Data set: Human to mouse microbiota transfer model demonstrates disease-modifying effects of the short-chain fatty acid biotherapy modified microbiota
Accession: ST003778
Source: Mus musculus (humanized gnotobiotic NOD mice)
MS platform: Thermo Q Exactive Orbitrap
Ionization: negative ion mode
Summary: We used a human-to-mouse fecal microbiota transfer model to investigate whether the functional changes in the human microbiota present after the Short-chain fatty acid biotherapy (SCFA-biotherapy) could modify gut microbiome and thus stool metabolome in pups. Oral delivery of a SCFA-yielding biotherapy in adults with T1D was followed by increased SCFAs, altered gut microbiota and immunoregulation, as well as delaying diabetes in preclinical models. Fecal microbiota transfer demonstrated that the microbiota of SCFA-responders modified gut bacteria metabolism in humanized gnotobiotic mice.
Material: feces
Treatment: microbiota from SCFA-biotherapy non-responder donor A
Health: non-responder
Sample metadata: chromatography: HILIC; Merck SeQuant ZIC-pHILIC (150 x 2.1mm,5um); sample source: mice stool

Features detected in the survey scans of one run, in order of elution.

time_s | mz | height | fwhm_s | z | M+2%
457 | 338.124 | 2.3e6 | 5 | - | -
457 | 354.119 | 2.3e6 | 14 | - | -
457 | 360.110 | 2.2e6 | 8 | - | -
457 | 167.035 | 2.1e6 | 7 | - | -
457 | 223.109 | 2.1e6 | 8 | - | -
457 | 320.114 | 2.0e6 | 6 | - | -
457 | 429.200 | 2.0e6 | 6 | - | -
457 | 297.098 | 2.0e6 | 9 | - | -
457 | 154.051 | 1.9e6 | 5 | - | -
457 | 357.119 | 1.9e6 | 6 | - | -
457 | 300.109 | 1.8e6 | 9 | - | -
457 | 260.615 | 1.7e6 | 5 | - | -
457 | 207.067 | 1.7e6 | 9 | - | -
457 | 369.118 | 1.6e6 | 8 | - | -
457 | 385.113 | 1.6e6 | 14 | - | -
457 | 235.028 | 1.6e6 | 10 | - | -
457 | 267.087 | 1.5e6 | 12 | - | -
457 | 345.118 | 1.5e6 | 10 | - | -
457 | 87.009 | 1.4e6 | 10 | - | -
457 | 200.093 | 1.4e6 | 12 | - | -
457 | 423.175 | 1.2e6 | 11 | - | -
458 | 207.089 | 2.5e6 | 6 | - | -
458 | 280.119 | 2.5e6 | 4 | - | -
458 | 539.251 | 2.5e6 | 5 | - | -
458 | 365.087 | 2.5e6 | 6 | - | -
458 | 340.140 | 2.5e6 | 6 | - | -
458 | 235.061 | 2.5e6 | 7 | - | -
458 | 304.083 | 2.4e6 | 6 | - | -
458 | 214.072 | 2.4e6 | 9 | - | -
458 | 273.098 | 2.4e6 | 7 | - | -
458 | 475.125 | 2.4e6 | 5 | - | -
458 | 322.093 | 2.4e6 | 7 | - | -
458 | 327.217 | 2.3e6 | 6 | - | -
458 | 297.171 | 2.3e6 | 5 | - | -
458 | 456.738 | 2.2e6 | 11 | - | -
458 | 101.024 | 2.2e6 | 6 | - | -
458 | 379.211 | 2.2e6 | 5 | - | -
458 | 134.047 | 2.2e6 | 6 | - | -
458 | 393.264 | 2.1e6 | 5 | - | -
458 | 621.267 | 2.1e6 | 5 | - | -
458 | 192.067 | 2.1e6 | 7 | - | -
458 | 153.056 | 2.0e6 | 8 | - | -
458 | 215.617 | 2.0e6 | 6 | - | -
458 | 365.135 | 2.0e6 | 6 | - | -
458 | 266.103 | 2.0e6 | 9 | - | -
458 | 349.093 | 2.0e6 | 8 | - | -
458 | 371.097 | 2.0e6 | 8 | - | -
458 | 364.104 | 1.9e6 | 7 | - | -
458 | 141.019 | 1.9e6 | 9 | - | -
458 | 493.161 | 1.9e6 | 6 | - | -
458 | 409.259 | 1.9e6 | 8 | - | -
458 | 123.045 | 1.9e6 | 11 | - | -
458 | 324.131 | 1.9e6 | 6 | - | -
458 | 362.125 | 1.8e6 | 5 | - | -
458 | 159.030 | 1.8e6 | 10 | - | -
458 | 326.125 | 1.8e6 | 8 | - | -
458 | 265.071 | 1.8e6 | 8 | - | -
458 | 150.989 | 1.8e6 | 4 | - | -
458 | 367.842 | 1.8e6 | 10 | - | -
458 | 310.129 | 1.8e6 | 11 | - | -
458 | 262.072 | 1.7e6 | 8 | - | -
458 | 420.130 | 1.7e6 | 9 | - | -
458 | 341.197 | 1.7e6 | 8 | - | -
458 | 279.135 | 1.7e6 | 8 | - | -
458 | 276.088 | 1.6e6 | 8 | - | -
458 | 219.068 | 1.6e6 | 4 | - | -
458 | 231.087 | 1.5e6 | 13 | - | -
458 | 189.077 | 1.5e6 | 11 | - | -
458 | 237.077 | 1.5e6 | 5 | - | -
458 | 215.093 | 1.5e6 | 11 | - | -
458 | 233.103 | 1.5e6 | 10 | - | -
458 | 261.099 | 1.4e6 | 8 | - | -
458 | 211.134 | 1.4e6 | 6 | - | -
458 | 186.114 | 1.4e6 | 5 | - | -
458 | 345.064 | 1.2e6 | 8 | - | -
459 | 272.161 | 2.6e6 | 7 | - | -
459 | 479.238 | 2.5e6 | 8 | - | -
459 | 290.103 | 2.5e6 | 7 | - | -
459 | 393.194 | 2.5e6 | 6 | - | -
459 | 203.083 | 2.3e6 | 7 | - | -
459 | 263.130 | 2.3e6 | 6 | - | -
459 | 208.061 | 2.3e6 | 9 | - | -
459 | 235.109 | 2.3e6 | 7 | - | -
459 | 349.140 | 2.2e6 | 12 | - | -
459 | 266.127 | 2.2e6 | 6 | - | -
459 | 91.055 | 2.2e6 | 6 | - | -
459 | 225.041 | 2.1e6 | 9 | - | -
459 | 653.337 | 2.1e6 | 8 | - | -
459 | 260.114 | 2.1e6 | 9 | - | -
459 | 247.119 | 2.1e6 | 13 | - | -
459 | 425.217 | 2.0e6 | 6 | - | -
459 | 368.135 | 2.0e6 | 10 | - | -
459 | 188.035 | 2.0e6 | 8 | - | -
459 | 275.078 | 1.9e6 | 11 | - | -
459 | 352.103 | 1.9e6 | 10 | - | -
459 | 268.119 | 1.9e6 | 6 | - | -
459 | 339.156 | 1.9e6 | 8 | - | -
459 | 383.098 | 1.9e6 | 9 | - | -
459 | 247.082 | 1.9e6 | 12 | - | -
459 | 339.072 | 1.9e6 | 11 | - | -
459 | 216.078 | 1.9e6 | 7 | - | -
459 | 95.014 | 1.8e6 | 4 | - | -
459 | 309.062 | 1.8e6 | 11 | - | -
459 | 154.062 | 1.8e6 | 7 | - | -
459 | 361.093 | 1.8e6 | 8 | - | -
459 | 265.120 | 1.8e6 | 8 | - | -
459 | 340.104 | 1.7e6 | 9 | - | -
459 | 339.107 | 1.7e6 | 9 | - | -
459 | 131.035 | 1.7e6 | 8 | - | -
459 | 309.098 | 1.6e6 | 7 | - | -
459 | 353.172 | 1.6e6 | 7 | - | -
459 | 221.093 | 1.6e6 | 9 | - | -
459 | 212.093 | 1.6e6 | 10 | - | -
459 | 383.207 | 1.6e6 | 6 | - | -
459 | 258.098 | 1.5e6 | 9 | - | -
459 | 102.064 | 1.5e6 | 7 | - | -
459 | 259.119 | 1.5e6 | 10 | - | -
459 | 305.068 | 1.4e6 | 11 | - | -
459 | 449.109 | 1.4e6 | 8 | - | -
459 | 257.103 | 1.4e6 | 8 | - | -
459 | 297.146 | 1.4e6 | 14 | - | -
459 | 183.066 | 1.4e6 | 15 | - | -
459 | 315.108 | 1.4e6 | 16 | - | -
459 | 231.124 | 1.4e6 | 8 | - | -
459 | 162.056 | 1.4e6 | 6 | - | -
459 | 941.511 | 1.3e6 | 16 | - | -
459 | 335.077 | 1.3e6 | 10 | - | -
459 | 229.108 | 1.3e6 | 10 | - | -
459 | 229.145 | 1.2e6 | 8 | - | -
459 | 288.156 | 1.2e6 | 37 | - | -
460 | 375.177 | 2.5e6 | 8 | - | -
460 | 246.078 | 2.4e6 | 10 | - | -
460 | 299.077 | 2.3e6 | 10 | - | -
460 | 281.067 | 2.2e6 | 9 | - | -
460 | 210.041 | 2.2e6 | 10 | - | -
460 | 204.091 | 2.0e6 | 7 | - | -
460 | 170.082 | 2.0e6 | 10 | - | -
460 | 401.217 | 2.0e6 | 8 | - | -
460 | 302.172 | 2.0e6 | 8 | - | -
460 | 209.082 | 1.9e6 | 9 | - | -
460 | 281.114 | 1.9e6 | 8 | - | -
460 | 293.067 | 1.8e6 | 9 | - | -
460 | 303.072 | 1.8e6 | 11 | - | -
460 | 421.160 | 1.8e6 | 9 | - | -
460 | 155.035 | 1.7e6 | 9 | - | -
460 | 309.146 | 1.7e6 | 4 | - | -
460 | 298.093 | 1.7e6 | 9 | - | -
460 | 219.087 | 1.6e6 | 6 | - | -
460 | 261.087 | 1.5e6 | 9 | - | -
460 | 233.045 | 1.5e6 | 8 | - | -
460 | 277.121 | 1.5e6 | 10 | - | -
460 | 357.081 | 1.5e6 | 10 | - | -
460 | 197.082 | 1.4e6 | 11 | - | -
460 | 145.051 | 1.3e6 | 21 | - | -
460 | 194.046 | 1.8e6 | 9 | - | -
460 | 329.085 | 1.7e6 | 14 | - | -
460 | 195.032 | 1.2e6 | 12 | - | -
461 | 255.051 | 2.2e6 | 10 | - | -
461 | 182.046 | 1.7e6 | 11 | - | -
461 | 217.108 | 1.4e6 | 14 | - | -
461 | 147.030 | 9.8e5 | 6 | - | -
462 | 277.071 | 2.3e6 | 15 | - | -
462 | 230.076 | 2.2e6 | 12 | - | -
462 | 609.145 | 2.1e6 | 36 | 1 | -
462 | 167.046 | 1.2e6 | 5 | - | -
462 | 96.045 | 1.1e6 | 7 | - | -
462 | 235.072 | 9.0e5 | 5 | - | -
462 | 114.936 | 8.3e5 | 56 | - | -
462 | 173.082 | 8.1e5 | 8 | - | -
463 | 144.066 | 1.6e6 | 13 | - | -
463 | 168.030 | 1.1e6 | 7 | - | -
463 | 178.026 | 1.1e6 | 7 | - | -
463 | 549.237 | 1.0e6 | 8 | - | -
463 | 219.124 | 8.7e5 | 13 | - | -
464 | 260.078 | 1.8e6 | 14 | - | -
464 | 579.135 | 1.3e6 | 16 | - | -
464 | 332.044 | 9.5e5 | 6 | - | -
464 | 188.056 | 9.3e5 | 20 | - | -
464 | 217.035 | 9.0e5 | 7 | - | -
464 | 214.409 | 8.9e5 | 13 | - | -
464 | 263.077 | 6.9e5 | 14 | - | -
465 | 350.088 | 2.1e6 | 21 | - | -
466 | 289.064 | 1.8e6 | 13 | - | -
466 | 313.106 | 7.3e5 | 11 | - | -
466 | 198.049 | 5.4e5 | 8 | - | -
466 | 282.252 | 4.9e5 | 76 | - | -
467 | 190.018 | 7.1e5 | 27 | - | -
467 | 451.329 | 6.2e5 | 64 | - | -
467 | 194.082 | 5.5e5 | 9 | - | -
468 | 373.130 | 5.2e5 | 14 | - | -
468 | 314.137 | 5.1e5 | 12 | - | -
469 | 289.566 | 4.9e5 | 19 | - | -
469 | 223.108 | 4.1e5 | 6 | - | -
469 | 357.119 | 4.0e5 | 17 | - | -
470 | 459.129 | 9.9e5 | 15 | - | -
470 | 256.094 | 9.2e5 | 13 | - | -
470 | 116.934 | 4.4e5 | 60 | - | -
470 | 129.056 | 2.0e6 | 15 | - | -
470 | 204.059 | 1.4e6 | 16 | - | -
470 | 137.036 | 6.7e5 | 17 | - | -
470 | 228.033 | 4.1e5 | 15 | - | -
471 | 211.072 | 1.2e6 | 24 | - | -
471 | 164.072 | 8.1e5 | 15 | - | -
471 | 387.129 | 7.4e5 | 19 | - | -
471 | 232.072 | 4.8e5 | 14 | - | -
471 | 491.124 | 4.3e5 | 11 | - | -
472 | 288.060 | 1.8e6 | 24 | - | -
472 | 349.152 | 1.5e6 | 19 | - | -
472 | 181.069 | 7.3e5 | 17 | - | -
472 | 207.077 | 6.2e5 | 15 | - | -
472 | 318.150 | 5.8e5 | 28 | - | -
472 | 325.140 | 3.9e5 | 10 | - | -
473 | 213.088 | 7.8e5 | 58 | - | -
473 | 393.188 | 7.0e5 | 60 | - | -
473 | 227.202 | 6.3e5 | 118 | - | -
473 | 162.056 | 3.8e5 | 10 | - | -
473 | 307.103 | 3.7e5 | 11 | - | -
474 | 119.050 | 2.4e6 | 13 | - | -
474 | 240.061 | 1.2e6 | 17 | - | -
474 | 218.013 | 7.1e5 | 11 | - | -
474 | 554.141 | 5.6e5 | 17 | - | -
474 | 324.080 | 5.5e5 | 18 | - | -
474 | 251.077 | 5.4e5 | 25 | - | -
474 | 203.035 | 5.3e5 | 10 | - | -
474 | 277.217 | 5.1e5 | 78 | - | -
474 | 312.157 | 4.1e5 | 6 | - | -
475 | 280.236 | 8.3e5 | 79 | - | -
475 | 165.041 | 7.1e5 | 7 | - | -
475 | 255.099 | 5.2e5 | 26 | - | -
475 | 321.029 | 4.9e5 | 9 | - | -
475 | 189.056 | 4.9e5 | 11 | - | -
475 | 347.146 | 4.4e5 | 45 | - | -
475 | 179.056 | 3.5e5 | 22 | - | -
475 | 269.036 | 3.1e5 | 6 | - | -
475 | 411.092 | 3.0e5 | 13 | - | -
476 | 318.110 | 9.0e5 | 18 | - | -
476 | 234.088 | 5.9e5 | 17 | - | -
476 | 215.066 | 3.4e5 | 9 | - | -
476 | 263.023 | 3.4e5 | 12 | - | -
477 | 453.101 | 9.4e5 | 21 | - | -
477 | 271.072 | 7.0e5 | 7 | - | -
477 | 165.080 | 6.9e5 | 9 | - | -
477 | 253.108 | 6.2e5 | 16 | - | -
477 | 321.062 | 4.7e5 | 17 | - | -
477 | 332.062 | 3.4e5 | 11 | - | -
477 | 406.199 | 2.8e5 | 9 | - | -
478 | 461.108 | 2.1e6 | 28 | 1 | -
478 | 358.198 | 7.0e5 | 34 | - | -
478 | 267.146 | 6.2e5 | 22 | - | -
478 | 190.080 | 6.2e5 | 7 | - | -
478 | 269.098 | 4.2e5 | 14 | - | -
478 | 178.595 | 3.7e5 | 11 | - | -
478 | 363.122 | 3.2e5 | 8 | - | -
479 | 181.018 | 1.9e6 | 15 | - | -
479 | 414.113 | 5.3e5 | 26 | - | -
479 | 278.115 | 5.2e5 | 34 | - | -
479 | 324.127 | 5.0e5 | 14 | - | -
479 | 247.028 | 4.2e5 | 23 | - | -
479 | 357.082 | 3.8e5 | 40 | - | -
480 | 258.146 | 1.7e6 | 55 | - | -
480 | 188.093 | 1.5e6 | 36 | - | -
480 | 266.090 | 7.2e5 | 15 | - | -
480 | 333.119 | 6.5e5 | 19 | - | -
480 | 218.075 | 4.7e5 | 13 | - | -
480 | 557.147 | 3.5e5 | 22 | - | -
480 | 201.023 | 3.5e5 | 8 | - | -
480 | 183.030 | 1.1e6 | 17 | - | -
480 | 225.060 | 5.4e5 | 23 | - | -
480 | 397.171 | 5.1e5 | 21 | - | -
480 | 262.085 | 4.2e5 | 15 | - | -
480 | 332.121 | 3.9e5 | 10 | - | -
480 | 386.146 | 3.7e5 | 9 | - | -
480 | 108.045 | 3.0e5 | 8 | - | -
480 | 653.327 | 3.0e5 | 5 | - | -
481 | 199.072 | 1.2e6 | 41 | - | -
481 | 190.033 | 8.9e5 | 14 | - | -
481 | 193.098 | 5.8e5 | 14 | - | -
481 | 637.308 | 4.7e5 | 30 | - | -
481 | 302.060 | 4.1e5 | 11 | - | -
481 | 169.098 | 3.6e5 | 20 | - | -
481 | 377.134 | 3.6e5 | 13 | - | -
481 | 282.029 | 3.4e5 | 8 | - | -
482 | 144.045 | 1.4e6 | 15 | - | -
482 | 333.028 | 5.1e5 | 29 | - | -
482 | 211.081 | 4.5e5 | 58 | - | -
482 | 296.077 | 4.3e5 | 15 | - | -
482 | 309.146 | 3.8e5 | 7 | - | -
482 | 521.130 | 3.1e5 | 9 | - | -
483 | 323.124 | 2.2e6 | 19 | - | -
483 | 286.129 | 6.1e5 | 36 | - | -
483 | 633.294 | 5.9e5 | 20 | - | -
483 | 267.098 | 4.5e5 | 20 | - | -
483 | 281.033 | 4.5e5 | 8 | - | -
483 | 279.135 | 3.7e5 | 9 | - | -
483 | 392.181 | 2.9e5 | 7 | - | -
484 | 212.033 | 1.7e6 | 13 | - | -
484 | 238.035 | 1.3e6 | 14 | - | -
484 | 218.123 | 6.5e5 | 38 | - | -
484 | 177.040 | 6.2e5 | 14 | - | -
484 | 373.112 | 6.2e5 | 27 | - | -
484 | 595.129 | 6.0e5 | 22 | - | -
484 | 283.264 | 5.6e5 | 104 | - | -
484 | 384.129 | 5.5e5 | 63 | - | -
484 | 221.013 | 5.1e5 | 13 | - | -
484 | 152.986 | 4.9e5 | 12 | - | -
484 | 356.134 | 4.5e5 | 29 | - | -
484 | 332.044 | 4.4e5 | 15 | - | -
484 | 231.098 | 2.8e5 | 9 | - | -
485 | 190.069 | 1.2e6 | 16 | - | -
485 | 190.027 | 5.9e5 | 14 | - | -
485 | 229.091 | 5.0e5 | 23 | - | -
485 | 372.130 | 4.7e5 | 15 | - | -
485 | 229.035 | 4.1e5 | 17 | - | -
485 | 101.061 | 3.0e5 | 10 | - | -
486 | 226.091 | 1.1e6 | 44 | - | -
486 | 361.129 | 7.9e5 | 21 | - | -
486 | 326.089 | 4.6e5 | 12 | - | -
486 | 279.087 | 3.8e5 | 19 | - | -
486 | 204.031 | 2.8e5 | 6 | - | -
487 | 614.392 | 1.3e6 | 22 | - | -
487 | 167.046 | 7.7e5 | 12 | - | -
487 | 293.067 | 5.1e5 | 14 | - | -
487 | 433.160 | 5.0e5 | 6 | - | -
487 | 676.391 | 4.8e5 | 22 | - | -
487 | 314.137 | 4.8e5 | 9 | - | -
487 | 117.019 | 4.2e5 | 12 | - | -
487 | 205.035 | 4.2e5 | 18 | - | -
487 | 210.088 | 4.2e5 | 69 | - | -
487 | 258.063 | 4.0e5 | 13 | - | -
487 | 315.123 | 3.9e5 | 24 | - | -
487 | 278.067 | 3.7e5 | 12 | - | -
487 | 375.156 | 3.6e5 | 15 | - | -
487 | 243.098 | 3.3e5 | 47 | - | -
487 | 677.496 | 3.0e5 | 15 | - | -
488 | 111.020 | 2.2e6 | 12 | - | -
488 | 125.900 | 8.3e5 | 146 | - | -
488 | 179.083 | 3.7e5 | 21 | - | -
488 | 211.097 | 3.6e5 | 10 | - | -
488 | 190.079 | 3.3e5 | 10 | - | -
489 | 297.061 | 1.8e6 | 20 | 2 | -
489 | 207.039 | 1.0e6 | 12 | - | -
489 | 237.124 | 8.3e5 | 25 | - | -
489 | 227.067 | 7.4e5 | 22 | - | -
489 | 157.014 | 4.7e5 | 9 | - | -
489 | 370.114 | 3.9e5 | 5 | - | -
489 | 633.795 | 3.7e5 | 16 | - | -
489 | 164.072 | 3.5e5 | 9 | - | -
489 | 303.088 | 3.2e5 | 12 | - | -
489 | 341.147 | 2.6e5 | 9 | - | -
490 | 242.067 | 2.1e6 | 35 | - | -
490 | 219.079 | 7.6e5 | 37 | - | -
490 | 245.012 | 6.0e5 | 15 | - | -
490 | 311.104 | 5.2e5 | 25 | - | -
490 | 99.020 | 4.4e5 | 8 | - | -
490 | 312.127 | 3.8e5 | 15 | - | -
490 | 377.087 | 3.7e5 | 13 | - | -
490 | 150.056 | 3.0e5 | 15 | - | -
490 | 343.151 | 6.4e5 | 12 | - | -
490 | 247.061 | 5.8e5 | 17 | - | -
490 | 194.046 | 4.4e5 | 34 | - | -
490 | 318.167 | 4.2e5 | 41 | - | -
490 | 118.981 | 4.2e5 | 4 | - | -
490 | 135.045 | 3.9e5 | 51 | - | -
490 | 180.030 | 3.8e5 | 15 | - | -
490 | 129.019 | 2.3e5 | 11 | - | -
491 | 301.092 | 1.5e6 | 24 | - | -
491 | 403.125 | 1.1e6 | 27 | - | -
491 | 231.077 | 6.0e5 | 22 | - | -
491 | 248.093 | 5.6e5 | 16 | - | -
491 | 239.092 | 4.2e5 | 23 | - | -
491 | 237.088 | 2.8e5 | 15 | - | -
491 | 282.111 | 2.6e5 | 7 | - | -
492 | 675.389 | 1.3e6 | 22 | - | -
492 | 251.023 | 8.7e5 | 21 | - | -
492 | 254.115 | 5.1e5 | 32 | - | -
492 | 321.145 | 4.7e5 | 27 | - | -
492 | 302.034 | 3.1e5 | 6 | - | -
492 | 343.131 | 2.7e5 | 9 | - | -
493 | 232.047 | 7.5e5 | 14 | - | -
493 | 222.125 | 7.5e5 | 25 | - | -
493 | 161.027 | 6.1e5 | 19 | - | -
493 | 109.029 | 4.9e5 | 33 | - | -
493 | 615.390 | 4.5e5 | 19 | - | -
493 | 139.004 | 4.4e5 | 36 | - | -
493 | 215.092 | 4.1e5 | 37 | - | -
493 | 188.064 | 3.8e5 | 12 | - | -
493 | 309.061 | 3.4e5 | 6 | - | -
493 | 168.030 | 2.8e5 | 17 | - | -
493 | 297.096 | 2.6e5 | 7 | - | -
493 | 275.091 | 2.3e5 | 6 | - | -
494 | 311.125 | 2.5e6 | 29 | - | -
494 | 202.072 | 2.3e6 | 41 | - | -
494 | 359.097 | 1.6e6 | 25 | - | -
494 | 176.075 | 8.5e5 | 15 | - | -
494 | 161.071 | 7.6e5 | 5 | - | -
494 | 114.068 | 4.8e5 | 15 | - | -
494 | 197.065 | 4.8e5 | 15 | - | -
494 | 162.023 | 3.9e5 | 14 | - | -
494 | 218.013 | 3.6e5 | 8 | - | -
494 | 303.144 | 3.5e5 | 14 | - | -
